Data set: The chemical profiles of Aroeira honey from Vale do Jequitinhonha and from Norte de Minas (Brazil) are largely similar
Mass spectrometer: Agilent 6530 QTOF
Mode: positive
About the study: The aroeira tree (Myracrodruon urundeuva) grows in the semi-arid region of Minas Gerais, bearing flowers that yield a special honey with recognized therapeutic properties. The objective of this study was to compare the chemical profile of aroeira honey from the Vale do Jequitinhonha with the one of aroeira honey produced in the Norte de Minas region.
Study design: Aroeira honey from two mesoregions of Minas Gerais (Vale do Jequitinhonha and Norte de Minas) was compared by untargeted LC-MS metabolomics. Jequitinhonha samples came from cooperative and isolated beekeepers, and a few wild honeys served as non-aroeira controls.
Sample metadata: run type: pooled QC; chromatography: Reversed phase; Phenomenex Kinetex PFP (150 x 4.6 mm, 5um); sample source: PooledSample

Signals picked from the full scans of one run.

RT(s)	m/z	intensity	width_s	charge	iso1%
686	106.039	1.2e3	4	-	-
686	353.086	1.1e3	3	-	-
686	109.027	1.1e3	6	-	-
686	377.174	1.1e3	3	-	-
686	178.998	3.3e3	4	-	-
686	254.111	3.1e3	5	-	-
686	235.095	2.4e3	5	-	-
686	137.094	2.2e3	9	-	-
686	190.999	2.1e3	5	-	-
686	249.071	2.0e3	4	-	-
686	255.087	1.8e3	6	-	-
686	320.115	1.2e3	5	-	-
686	305.155	1.1e3	9	-	-
687	493.223	4.6e3	4	1	37
687	174.089	2.1e3	4	-	-
687	150.124	1.8e3	9	-	-
687	315.157	1.8e3	5	-	-
687	365.106	1.6e3	17	-	-
687	325.155	1.3e3	6	-	-
687	349.186	1.3e3	4	-	-
687	488.271	1.0e3	3	-	-
687	133.099	1.9e3	8	-	-
687	239.091	1.6e3	5	-	-
687	401.159	1.4e3	5	-	-
687	334.153	1.4e3	7	-	-
687	263.085	1.3e3	6	-	-
687	313.179	1.2e3	5	-	-
687	206.083	1.1e3	3	-	-
687	441.298	1.1e3	5	-	-
688	247.128	3.3e3	7	-	-
688	267.112	2.2e3	3	-	-
688	297.238	1.8e3	48	-	-
688	249.106	1.3e3	11	-	-
688	205.080	1.5e3	4	-	-
688	273.099	1.4e3	5	-	-
688	337.116	1.4e3	4	-	-
688	143.059	1.2e3	24	-	-
688	239.122	1.1e3	4	-	-
689	348.121	1.8e3	15	-	-
689	109.069	1.7e3	4	-	-
689	225.145	1.4e3	9	-	-
689	122.128	1.3e3	5	-	-
689	144.171	1.4e3	6	-	-
689	207.136	1.4e3	12	-	-
689	145.047	1.1e3	5	-	-
689	114.091	1.0e3	9	-	-
690	144.042	2.8e3	4	-	-
690	230.011	2.0e3	5	-	-
690	270.084	2.0e3	5	-	-
690	288.192	1.4e3	9	-	-
690	350.098	1.3e3	11	-	-
690	128.141	1.1e3	11	-	-
690	110.069	1.1e3	4	-	-
690	170.993	1.1e3	9	-	-
690	395.198	1.1e3	4	-	-
690	120.076	1.7e3	6	-	-
690	159.082	1.5e3	33	-	-
691	159.079	1.5e3	5	-	-
691	172.036	1.4e3	10	-	-
691	308.088	1.7e3	8	-	-
691	136.110	1.5e3	32	-	-
691	155.104	1.2e3	10	-	-
691	109.073	1.1e3	4	-	-
691	317.190	1.1e3	5	-	-
691	397.137	1.1e3	7	-	-
692	283.144	4.0e3	5	1	30
692	332.135	1.1e3	6	-	-
692	289.125	1.1e3	4	-	-
692	111.009	1.1e3	6	-	-
693	283.141	4.8e3	4	1	25
693	309.122	1.9e3	5	-	-
693	172.038	1.7e3	9	-	-
693	449.787	1.7e3	6	-	-
693	441.800	1.3e3	31	-	-
693	268.063	1.2e3	8	-	-
693	116.930	1.1e3	7	-	-
693	331.105	3.6e3	5	-	-
693	282.112	2.1e3	4	-	-
693	245.074	1.5e3	5	-	-
693	297.131	1.4e3	4	-	-
693	411.170	1.3e3	9	-	-
693	317.126	1.3e3	3	-	-
693	265.019	1.2e3	5	-	-
693	116.974	1.2e3	3	-	-
693	745.419	1.0e3	5	-	-
694	315.144	4.9e3	4	-	-
694	384.202	3.7e3	5	1	32
694	171.147	3.3e3	5	-	-
694	296.128	2.8e3	4	-	-
694	235.091	2.8e3	6	-	-
694	108.079	2.8e3	83	-	-
694	163.073	2.3e3	10	-	-
694	410.171	1.7e3	4	-	-
694	132.079	1.3e3	3	-	-
694	213.078	1.9e3	6	-	-
694	321.123	1.4e3	8	-	-
694	419.186	1.4e3	4	-	-
694	109.068	1.3e3	3	-	-
694	237.108	1.3e3	4	-	-
694	339.135	1.3e3	6	-	-
694	352.098	1.3e3	10	-	-
694	261.128	1.2e3	6	-	-
694	281.133	1.2e3	12	-	-
694	311.137	1.1e3	4	-	-
695	421.171	4.7e3	4	-	-
695	249.040	3.3e3	8	-	-
695	171.099	2.5e3	5	-	-
695	252.106	2.4e3	5	-	-
695	153.020	2.3e3	6	-	-
695	325.033	2.0e3	5	-	-
695	389.109	1.9e3	5	-	-
695	279.087	1.5e3	6	-	-
695	419.157	1.5e3	4	-	-
695	251.124	1.5e3	4	-	-
695	477.820	1.4e3	19	-	-
695	143.105	1.3e3	6	-	-
695	280.129	1.3e3	5	-	-
695	239.086	1.3e3	7	-	-
695	436.184	1.1e3	4	-	-
695	259.123	1.1e3	5	-	-
695	647.232	1.1e3	3	-	-
695	153.135	1.1e3	10	-	-
695	625.245	4.7e3	3	1	30
695	431.135	4.6e3	4	-	-
695	255.056	4.5e3	4	-	-
695	212.089	3.0e3	5	-	-
695	240.135	2.7e3	6	-	-
695	153.088	2.5e3	6	-	-
695	609.260	2.3e3	4	1	59
695	459.127	2.1e3	4	-	-
695	309.082	1.8e3	3	-	-
695	505.206	1.8e3	3	-	-
695	336.114	1.7e3	5	-	-
695	198.125	1.5e3	23	-	-
695	253.137	1.4e3	10	-	-
695	475.094	1.4e3	4	-	-
695	245.086	1.3e3	5	-	-
695	316.145	1.2e3	5	-	-
695	441.298	1.2e3	9	-	-
695	441.178	1.1e3	6	-	-
695	383.153	1.1e3	4	-	-
695	311.010	1.1e3	7	-	-
696	193.069	4.7e3	5	1	24
696	387.190	3.7e3	6	1	23
696	185.115	3.2e3	8	-	-
696	407.121	2.5e3	5	-	-
696	157.119	2.4e3	4	-	-
696	453.113	1.7e3	4	-	-
696	443.154	1.5e3	7	-	-
696	279.083	1.4e3	4	-	-
696	465.140	1.3e3	5	-	-
696	481.111	1.2e3	5	-	-
696	104.105	1.2e3	16	-	-
696	387.186	3.3e3	6	1	26
696	395.202	3.2e3	5	-	-
696	393.186	2.4e3	5	-	-
696	210.050	1.1e3	7	-	-
696	311.143	1.1e3	5	-	-
696	330.122	1.1e3	6	-	-
696	359.217	1.0e3	4	-	-
696	460.153	1.0e3	6	-	-
697	641.335	1.8e3	5	1	47
697	361.113	1.8e3	5	-	-
697	295.142	1.7e3	7	-	-
697	150.122	1.5e3	12	-	-
697	124.988	1.4e3	7	-	-
697	241.119	2.6e3	5	-	-
697	281.096	1.6e3	11	-	-
697	478.169	1.6e3	6	-	-
697	236.159	1.4e3	5	-	-
698	229.140	2.9e3	6	-	-
698	273.164	1.6e3	4	-	-
698	277.098	1.3e3	6	-	-
698	251.120	1.3e3	4	-	-
698	229.137	3.1e3	4	-	-
698	373.182	2.6e3	10	-	-
698	297.111	1.8e3	3	-	-
698	241.140	1.6e3	3	-	-
698	190.084	1.4e3	3	-	-
698	349.170	1.1e3	5	-	-
699	263.121	1.6e3	10	-	-
699	111.088	1.5e3	10	-	-
699	315.109	1.2e3	4	-	-
699	141.956	1.1e3	24	-	-
699	153.129	1.1e3	4	-	-
700	149.056	2.9e3	7	-	-
700	337.119	2.7e3	5	-	-
700	249.042	2.0e3	4	-	-
700	269.098	1.4e3	10	-	-
700	381.084	1.2e3	3	-	-
700	207.030	1.2e3	18	-	-
700	133.064	1.2e3	6	-	-
700	223.128	4.4e3	8	-	-
700	195.091	2.3e3	5	-	-
700	217.080	2.3e3	5	-	-
700	412.174	1.3e3	3	-	-
700	161.055	1.2e3	9	-	-
701	227.122	3.9e3	7	-	-
701	537.250	3.2e3	5	1	29
701	261.102	3.1e3	6	-	-
701	191.102	2.9e3	5	-	-
701	243.118	2.7e3	5	-	-
701	181.052	2.0e3	5	-	-
701	237.102	2.0e3	4	-	-
701	170.993	1.3e3	16	-	-
701	128.140	1.3e3	2	-	-
701	151.109	1.2e3	16	-	-
701	122.127	1.1e3	5	-	-
702	337.115	2.5e3	4	-	-
702	224.139	1.8e3	14	-	-
702	133.098	1.7e3	15	-	-
702	286.141	1.5e3	5	-	-
702	313.156	1.4e3	6	-	-
702	216.977	1.2e3	11	-	-
702	123.097	3.9e3	78	-	-
702	406.216	3.2e3	5	2	39
702	368.067	1.2e3	11	-	-
703	373.179	3.0e3	5	-	-
703	318.122	2.6e3	4	-	-
703	146.057	1.8e3	4	-	-
703	479.188	1.5e3	5	-	-
703	414.195	1.5e3	4	-	-
703	446.167	1.1e3	7	-	-
703	118.916	2.3e3	18	-	-
703	144.172	1.7e3	36	-	-
703	348.124	1.5e3	7	-	-
703	450.212	1.4e3	7	-	-
703	432.189	1.4e3	5	-	-
703	321.093	1.2e3	4	-	-
703	165.055	1.1e3	5	-	-
704	410.148	2.9e3	4	-	-
704	353.097	1.8e3	6	-	-
704	348.083	1.6e3	11	-	-
704	335.139	1.3e3	11	-	-
704	245.073	1.3e3	13	-	-
704	348.119	2.2e3	7	-	-
704	241.116	1.7e3	3	-	-
704	281.042	1.1e3	5	-	-
704	283.096	1.1e3	4	-	-
705	247.128	2.2e3	5	-	-
705	273.169	1.4e3	10	-	-
705	441.799	1.2e3	22	-	-
705	167.033	1.1e3	7	-	-
705	133.048	1.1e3	21	-	-
705	130.063	2.5e3	6	-	-
705	331.170	2.4e3	6	-	-
705	243.154	1.8e3	10	-	-
705	112.953	1.7e3	34	-	-
705	289.150	1.5e3	5	-	-
705	261.126	1.2e3	9	-	-
706	317.116	1.5e3	5	-	-
706	158.058	1.5e3	7	-	-
706	224.141	1.5e3	5	-	-
706	287.145	1.3e3	9	-	-
706	323.139	1.3e3	6	-	-
706	411.154	1.2e3	5	-	-
706	446.796	1.0e3	17	-	-
706	144.078	1.0e3	6	-	-
706	203.051	4.3e3	55	-	-
706	123.116	1.4e3	7	-	-
706	111.086	1.4e3	4	-	-
706	116.973	1.4e3	28	-	-
706	191.068	1.0e3	3	-	-
707	344.146	2.0e3	4	-	-
707	255.116	1.6e3	20	-	-
707	281.039	1.2e3	5	-	-
707	317.158	1.1e3	6	-	-
707	279.118	1.0e3	3	-	-
707	393.114	4.8e3	5	1	24
707	311.108	1.8e3	5	-	-
707	105.038	1.4e3	12	-	-
707	136.073	1.4e3	6	-	-
707	453.172	1.3e3	4	-	-
707	305.154	1.3e3	7	-	-
707	163.074	1.2e3	5	-	-
707	147.077	1.2e3	17	-	-
707	162.111	1.1e3	10	-	-
707	319.110	1.1e3	3	-	-
708	379.105	4.1e3	4	1	27
708	175.021	3.4e3	4	1	21
708	102.126	2.6e3	59	-	-
708	359.019	2.6e3	3	-	-
708	368.095	2.4e3	5	-	-
708	365.029	2.3e3	3	-	-
708	194.972	2.3e3	5	-	-
708	218.048	1.7e3	5	-	-
708	108.053	1.7e3	3	-	-
708	207.045	1.6e3	3	-	-
708	685.360	1.6e3	3	-	-
708	142.120	1.4e3	9	-	-
708	234.203	1.4e3	4	-	-
708	348.087	1.3e3	5	-	-
708	366.124	1.1e3	6	-	-
708	251.019	1.1e3	6	-	-
708	441.296	1.1e3	21	-	-
708	309.127	4.8e3	4	-	-
708	495.096	4.7e3	3	1	37
708	262.236	3.9e3	5	1	25
708	107.047	3.8e3	5	-	-
708	363.118	3.2e3	5	1	30
708	211.086	3.0e3	12	-	-
708	232.025	3.0e3	4	-	-
708	217.051	2.9e3	5	-	-
708	469.153	2.8e3	4	-	-
708	288.976	2.3e3	3	-	-
708	221.028	2.1e3	4	-	-
708	479.117	2.0e3	3	-	-
708	194.989	1.9e3	4	-	-
708	386.107	1.4e3	4	-	-
708	123.042	1.4e3	4	-	-
708	361.216	1.2e3	13	-	-
708	153.087	1.2e3	3	-	-
708	363.168	1.2e3	6	-	-
708	193.122	1.1e3	4	-	-
709	289.096	2.9e3	6	-	-
709	402.084	1.7e3	3	-	-
709	248.958	1.7e3	3	-	-
709	303.144	1.5e3	20	-	-
709	161.058	1.5e3	27	-	-
709	371.062	1.4e3	4	-	-
709	161.092	1.3e3	6	-	-
709	313.172	1.3e3	5	-	-
709	401.089	1.3e3	3	-	-
709	273.164	1.2e3	5	-	-
709	133.063	1.1e3	6	-	-
709	209.114	4.3e3	5	-	-
709	237.106	3.0e3	5	-	-
709	181.120	2.9e3	5	-	-
709	355.170	2.2e3	7	-	-
709	370.151	1.4e3	6	-	-
709	150.124	1.4e3	6	-	-
709	325.118	1.3e3	7	-	-
709	382.149	1.3e3	11	-	-
709	251.124	1.3e3	11	-	-
709	385.110	1.2e3	4	-	-
709	307.109	1.1e3	3	-	-
710	191.104	3.8e3	4	-	-
710	111.042	3.2e3	6	-	-
710	291.194	3.2e3	11	1	27
710	163.110	2.1e3	8	-	-
710	414.268	2.0e3	16	-	-
710	153.127	1.8e3	5	-	-
710	281.094	1.2e3	6	-	-
710	195.098	1.1e3	10	-	-
710	179.068	1.0e3	10	-	-
710	246.204	3.2e3	6	-	-
710	253.102	2.1e3	7	-	-
710	270.112	2.1e3	4	-	-
710	149.093	1.7e3	14	-	-
711	315.107	2.4e3	7	-	-
711	198.143	1.8e3	4	-	-
711	235.089	1.8e3	3	-	-
711	151.073	1.5e3	11	-	-
711	111.080	1.5e3	4	-	-
711	299.054	1.3e3	6	-	-
711	455.201	1.2e3	5	-	-
711	224.139	1.2e3	13	-	-
711	335.144	1.1e3	8	-	-
711	316.115	4.0e3	5	-	-
711	264.100	2.6e3	5	-	-
711	317.120	1.6e3	9	-	-
711	154.061	1.2e3	4	-	-
711	282.112	1.1e3	4	-	-
711	391.163	1.1e3	3	-	-
712	428.228	3.6e3	4	-	-
712	265.100	1.6e3	4	-	-
712	209.048	1.2e3	4	-	-
712	210.117	1.2e3	6	-	-
712	425.219	1.2e3	7	-	-
712	312.117	1.2e3	8	-	-
712	165.052	1.1e3	8	-	-
712	412.173	3.0e3	4	-	-
712	118.916	2.3e3	11	-	-
712	275.116	2.0e3	5	-	-
712	454.200	1.2e3	3	-	-
712	289.123	1.1e3	8	-	-
713	121.062	4.2e3	14	-	-
713	270.145	1.7e3	3	-	-
713	136.019	1.3e3	9	-	-
713	363.106	1.2e3	3	-	-
713	352.100	1.2e3	7	-	-
713	365.109	3.1e3	7	-	-
713	581.274	2.5e3	4	1	36
713	257.101	1.3e3	4	-	-
714	148.110	3.7e3	81	-	-
714	405.106	1.6e3	5	-	-
714	376.201	1.5e3	7	-	-
714	391.281	1.4e3	25	-	-
714	244.942	1.4e3	4	-	-
714	421.071	1.3e3	5	-	-
714	167.032	1.2e3	3	-	-
714	193.158	1.0e3	14	-	-
714	253.139	4.0e3	7	-	-
714	304.132	3.6e3	4	-	-
714	213.146	3.2e3	7	-	-
714	348.121	2.2e3	15	-	-
714	279.156	1.6e3	23	-	-
714	228.099	1.4e3	4	-	-
714	281.170	1.4e3	10	-	-
714	116.928	1.1e3	19	-	-
